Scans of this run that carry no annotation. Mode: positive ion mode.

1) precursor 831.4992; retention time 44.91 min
strong (>30%): 283.0864 571.6458 549.6366
medium (5-30%): 589.6672
weak (<5%): 284.0634

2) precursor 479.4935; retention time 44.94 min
strong (>30%): 140.1360
medium (5-30%): 434.4438 423.4729 433.4515 460.7157
weak (<5%): 404.6825 349.3545

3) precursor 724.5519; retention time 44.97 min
strong (>30%): 184.1344 390.3868 665.6051
medium (5-30%): 706.7396 335.3410 364.3354 583.6522 541.6221 361.3642
weak (<5%): 386.3329 666.5286 705.7932 707.6881 626.7822

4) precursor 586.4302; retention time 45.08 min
strong (>30%): 342.3279 166.1236 320.1269 123.1160 340.3202 392.7219 535.0726 106.9094 145.1486 177.9512
medium (5-30%): 336.4176 258.7547

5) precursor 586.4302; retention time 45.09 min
strong (>30%): 568.6814 569.6002 320.2026
medium (5-30%): 530.4838 526.3528 528.5306 523.4375 567.9387 341.4043 445.5359 551.6243 541.5540 542.8804 544.5765

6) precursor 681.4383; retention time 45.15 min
strong (>30%): 569.6594 663.6275 184.1997 625.5627
medium (5-30%): 623.9104 424.5219 618.7139 664.5784 662.7399 419.4571 607.6638 592.7410 624.7123 622.8578

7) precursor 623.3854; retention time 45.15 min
strong (>30%): 511.2607 455.1980
medium (5-30%): 567.3231 399.1356

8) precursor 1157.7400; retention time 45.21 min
strong (>30%): 255.2316 256.2349 227.2003
medium (5-30%): 283.2629 284.2668 228.2039

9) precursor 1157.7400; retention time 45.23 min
strong (>30%): 255.2855 1141.1876
medium (5-30%): 284.3325 886.8807 387.4057 1139.7074
weak (<5%): 415.4625 827.1754 901.7993 359.3915 735.6205 958.9752 471.8212 388.4178

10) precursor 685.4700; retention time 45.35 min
strong (>30%): 360.0293 359.0287 502.4587 626.4510 355.0697 430.0897 356.0696 341.0181 225.0431 342.0183 149.0450 221.0841
medium (5-30%): 146.9820 429.0849

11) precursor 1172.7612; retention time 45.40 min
strong (>30%): 1088.0594 1155.2545 928.8090 1040.2705 989.0234 1011.0543 1074.8125 671.7760 1127.0522 1157.1084 850.7375 1121.6677
medium (5-30%): 547.4579 908.9421

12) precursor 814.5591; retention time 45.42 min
strong (>30%): 629.7472 796.8879
medium (5-30%): 184.1375 485.4343 437.4825 755.8640 548.7938 782.9167 780.7708 797.8081 673.7540 779.2729
weak (<5%): 548.0234 185.0609

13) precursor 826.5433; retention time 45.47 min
strong (>30%): 808.8488 184.1592 809.8772
medium (5-30%): 641.8478 790.7491 792.8381 685.8203 739.7714 724.7175 767.8856 766.7925 684.3286 791.9634 765.8434

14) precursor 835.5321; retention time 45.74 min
strong (>30%): 817.8427 750.7638 748.7692 499.5222 575.7913 481.5321 776.8230 818.8967 775.8242
medium (5-30%): 497.4650 355.2112 473.4467 553.5920 747.8353

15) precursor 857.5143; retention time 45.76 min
strong (>30%): 283.0820 597.6562 575.6528
medium (5-30%): 615.6888
weak (<5%): 283.9284 265.0801

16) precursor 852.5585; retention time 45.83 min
strong (>30%): 834.9407 287.0588 575.6606
medium (5-30%): 597.6028 592.6544 478.3500 598.6581 574.6002 523.5264 599.6910 285.0914 494.6039 698.7616 667.9703

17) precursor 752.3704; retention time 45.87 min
strong (>30%): 390.4171 184.0771 734.7850 363.4059
medium (5-30%): 611.8258 692.6902 733.7238 391.3920 735.6980 653.6110 651.7018
weak (<5%): 665.6273 611.0482 414.3379

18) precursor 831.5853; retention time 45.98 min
strong (>30%): 283.1577 549.6779 571.6877
medium (5-30%): 813.8723 493.5643 786.1727 495.5289 646.8942 589.7351 771.9196
weak (<5%): 284.0654 797.8293 469.5038 576.7580

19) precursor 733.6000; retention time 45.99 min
strong (>30%): 184.1720 675.7889 592.6907
medium (5-30%): 716.6766 715.6841 657.5640 548.6848 185.1763 591.8831 547.6431 725.0470 697.6892 714.8400
weak (<5%): 717.8237

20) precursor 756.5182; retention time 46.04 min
strong (>30%): 738.8164 615.7166 669.7017 549.7081 208.1369 698.7941 571.6528
medium (5-30%): 682.7280 184.1137 658.8556 602.6494 697.7350 664.8457 572.3687

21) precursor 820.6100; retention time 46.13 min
strong (>30%): 255.3020 227.2425 803.8206
medium (5-30%): 803.1687
weak (<5%): 515.5089 487.4778 228.0051 482.4672 481.4016

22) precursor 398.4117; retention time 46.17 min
strong (>30%): 382.2855 370.7794 302.7487 341.8214 337.7521 296.6878 362.6584 339.3242 369.7082 192.1605 390.4463 227.2614 328.3865 297.7140

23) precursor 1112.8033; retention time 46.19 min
strong (>30%): 283.2631 227.2003 255.2316
weak (<5%): 111.0441 95.0855 99.0440

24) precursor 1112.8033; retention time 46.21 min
strong (>30%): 283.3454 255.3096
medium (5-30%): 1096.1046 227.2752 1095.4429
weak (<5%): 359.3964

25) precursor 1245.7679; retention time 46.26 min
strong (>30%): 1229.0530 1104.1140 881.0562 1087.9856 1227.7081 1116.0416 943.1372 1132.2589 810.9806 897.6857 1043.0527 282.6890 1128.0601 1083.6604

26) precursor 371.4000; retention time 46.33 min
strong (>30%): 195.0359
medium (5-30%): 116.9680 268.9496 310.9967 329.0076
weak (<5%): 353.0432 192.8974 159.0147 118.9834

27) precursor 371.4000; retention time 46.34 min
strong (>30%): 329.1097 355.1914 259.2190 353.3452
medium (5-30%): 195.0925 295.2029 311.2161 129.0610 147.1029 171.1333 315.3907 330.0772 354.4029 241.2047

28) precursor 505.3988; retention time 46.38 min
strong (>30%): 487.6830
medium (5-30%): 449.4842 469.5370 447.5328 445.6561
weak (<5%): 377.4477 417.4153 283.2070 486.6597 497.1038 405.4806 461.5365 463.5345 473.5309

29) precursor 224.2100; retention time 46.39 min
strong (>30%): 152.1709 138.1812
medium (5-30%): 206.2456 164.1330 153.2009
weak (<5%): 140.1219 139.0784

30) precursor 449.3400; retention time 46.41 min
strong (>30%): 393.2847 430.6771 151.1100 407.6544 308.3728 403.8157 389.6721 433.3053 141.1505 373.6859
medium (5-30%): 441.0209

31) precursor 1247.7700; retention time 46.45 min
strong (>30%): 882.8986 1045.0759
medium (5-30%): 1216.0021 1229.8810 1192.0370 1033.9427 1090.2212 1231.0721 1187.7889 471.2725 1170.0457 963.6343 1044.0386 920.8676

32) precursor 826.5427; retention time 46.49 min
strong (>30%): 808.8671 184.1781
medium (5-30%): 768.9380 792.7865 739.6907 641.7206 560.5322 809.7773 622.9462 470.3330 685.7327 808.2374 571.7297 643.8533

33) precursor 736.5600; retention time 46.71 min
strong (>30%): 184.0732 551.4943
medium (5-30%): 185.0770 186.0783 549.4796
weak (<5%): 550.4794 506.1814 340.7202 520.0923 528.6487 255.2273 259.2432 135.9952 241.9606

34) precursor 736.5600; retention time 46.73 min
strong (>30%): 551.7271
medium (5-30%): 550.7355 678.7808 549.7910 718.8296
weak (<5%): 552.5602 719.7612 595.8257 184.1079 693.5372 677.6663 660.7712

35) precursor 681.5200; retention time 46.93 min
strong (>30%): 184.0732 185.0769 186.0775
weak (<5%): 187.0811

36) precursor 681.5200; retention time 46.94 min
strong (>30%): 184.1479 185.1160
medium (5-30%): 186.1283
weak (<5%): 663.7166 187.1968

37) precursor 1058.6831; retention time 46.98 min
strong (>30%): 572.6801 896.8796
medium (5-30%): 734.8899 1042.1254 717.0620 554.7411 1041.1155 895.2222 323.3440 536.6589 990.2415 809.8237 799.1559
weak (<5%): 1050.6184

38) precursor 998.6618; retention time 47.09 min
strong (>30%): 512.6658 836.8073
medium (5-30%): 494.6808 674.7878 980.9867
weak (<5%): 880.7264 879.8403 835.8274 939.0472

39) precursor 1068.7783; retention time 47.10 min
strong (>30%): 283.2633 227.2005 255.2318
weak (<5%): 111.0442 99.0442 133.0860 155.0703

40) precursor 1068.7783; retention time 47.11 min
strong (>30%): 283.2958 227.2124
medium (5-30%): 255.2692 1052.0162
weak (<5%): 1051.3146 284.0560 531.3966 543.5723 415.4381

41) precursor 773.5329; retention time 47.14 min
strong (>30%): 755.8074 601.7285 714.7703 588.6586
medium (5-30%): 737.7205 675.8483 184.1150 756.8274 686.5708 713.8641 681.6488 339.3480 363.4360 715.7592

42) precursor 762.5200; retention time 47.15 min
strong (>30%): 577.7465
medium (5-30%): 576.7842 184.1254 575.7122 744.9203
weak (<5%): 185.0929 475.5387 578.7313

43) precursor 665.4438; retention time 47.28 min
strong (>30%): 607.5354 609.5935 608.5821 647.7060
medium (5-30%): 646.8052 541.7428 552.4525 553.5677 630.9163 589.6265 610.6350 629.7188
weak (<5%): 648.7972 620.7610

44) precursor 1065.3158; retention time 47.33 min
strong (>30%): 309.3597 1030.0372 1031.0826
medium (5-30%): 1020.0195 1048.0325 1047.3619 1039.9943 574.6876 480.3253 442.3117 353.4155 596.8801 500.4673 903.8562

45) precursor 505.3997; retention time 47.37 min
strong (>30%): 487.6518
medium (5-30%): 488.5246 255.2324 477.6616 459.6518 421.5120 431.7631 417.1841 393.4728 195.2460 359.4455
weak (<5%): 413.4796 283.2150 497.0960

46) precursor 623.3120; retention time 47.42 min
strong (>30%): 606.3047 267.3275
medium (5-30%): 322.1051
weak (<5%): 604.6148 567.5146 249.2955 606.9448

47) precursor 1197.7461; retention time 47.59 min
strong (>30%): 1179.9165 1140.1216 1162.0872 603.9076 930.5948 577.4891 888.8007 1149.3341 907.0353 1064.5619 1162.9475 839.0957 722.8577 1138.0834

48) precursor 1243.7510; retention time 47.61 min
strong (>30%): 1226.1503
medium (5-30%): 972.0184 1199.9899 1227.2025 545.7000 930.8933 930.0874 1049.3593
weak (<5%): 642.3909 1181.2227 635.6833 319.3374 1015.8173 1188.1469

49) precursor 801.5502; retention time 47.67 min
strong (>30%): 783.8646 184.2327 714.6909
medium (5-30%): 784.8588 742.7761 716.8170 741.8726 743.7931 185.1070 767.8228 660.8079 765.9377 715.5104 729.6301

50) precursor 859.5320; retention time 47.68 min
strong (>30%): 599.6972
medium (5-30%): 283.2062 674.8392 841.9672 600.4879
weak (<5%): 577.7228 598.7588 343.3686 285.1582 575.8384 284.1208 617.9348 785.7458 728.8188

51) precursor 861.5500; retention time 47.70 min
strong (>30%): 601.7281 843.8643 497.3413 676.9211
medium (5-30%): 501.4813 479.4453 829.8698 499.5135 845.0038 579.5289 537.7014 599.9124 600.8351 850.8064

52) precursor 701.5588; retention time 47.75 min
strong (>30%): 184.1467
medium (5-30%): 683.8083 641.6581 642.6902

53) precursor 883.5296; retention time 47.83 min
strong (>30%): 623.6882 283.0761 601.6792
medium (5-30%): 641.7498
weak (<5%): 283.7183 622.7096 621.5529 624.6586

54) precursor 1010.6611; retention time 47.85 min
strong (>30%): 992.8821 506.8000 993.6268
medium (5-30%): 848.8132 524.5594 950.6990 830.8530 968.3717 957.7924
weak (<5%): 869.9027 916.3022 898.5237 785.8606 488.7303

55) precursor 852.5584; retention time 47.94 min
strong (>30%): 834.9078 793.5739
medium (5-30%): 818.9116 817.8717 835.9451 794.8416 586.7350 575.7742 775.6809 750.7134 767.8457 496.4213 740.9476 778.6605

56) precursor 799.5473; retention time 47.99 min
strong (>30%): 184.0732
medium (5-30%): 627.5325 616.4975 185.0766 553.4957
weak (<5%): 342.3642 223.9723 663.7347 140.8531 455.0654 668.9650 122.0565 543.4213 217.7770

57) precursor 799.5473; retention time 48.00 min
strong (>30%): 781.7617 627.6970
medium (5-30%): 701.8302 740.7744 363.4308 707.8009 763.7632 184.1494 725.7355 614.7487 743.8446
weak (<5%): 493.5351 712.7297 683.7242

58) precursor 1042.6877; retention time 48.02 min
strong (>30%): 556.6997 880.7805
medium (5-30%): 718.6903 951.7472 538.6588 821.5712 1024.9684 557.3002
weak (<5%): 498.4599 1025.7382

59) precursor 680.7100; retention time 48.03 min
strong (>30%): 184.0731
medium (5-30%): 185.0766 186.0774
weak (<5%): 341.3600 340.3569 124.9998

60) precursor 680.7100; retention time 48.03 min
strong (>30%): 184.0976 185.0736
medium (5-30%): 523.6547 342.3960 186.1760 662.7272
weak (<5%): 663.7196 622.6318 635.7472 624.6526

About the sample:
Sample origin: Homo sapiens
Mass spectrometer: LTQ Orbitrap Velos
Sample: time: 24 h; method: lipidomics LC-MS/MS positive mode, HSS T3 column, LTQ Orbitrap Velos; material: primary human airway epithelial cells; treatment: mock infection
Data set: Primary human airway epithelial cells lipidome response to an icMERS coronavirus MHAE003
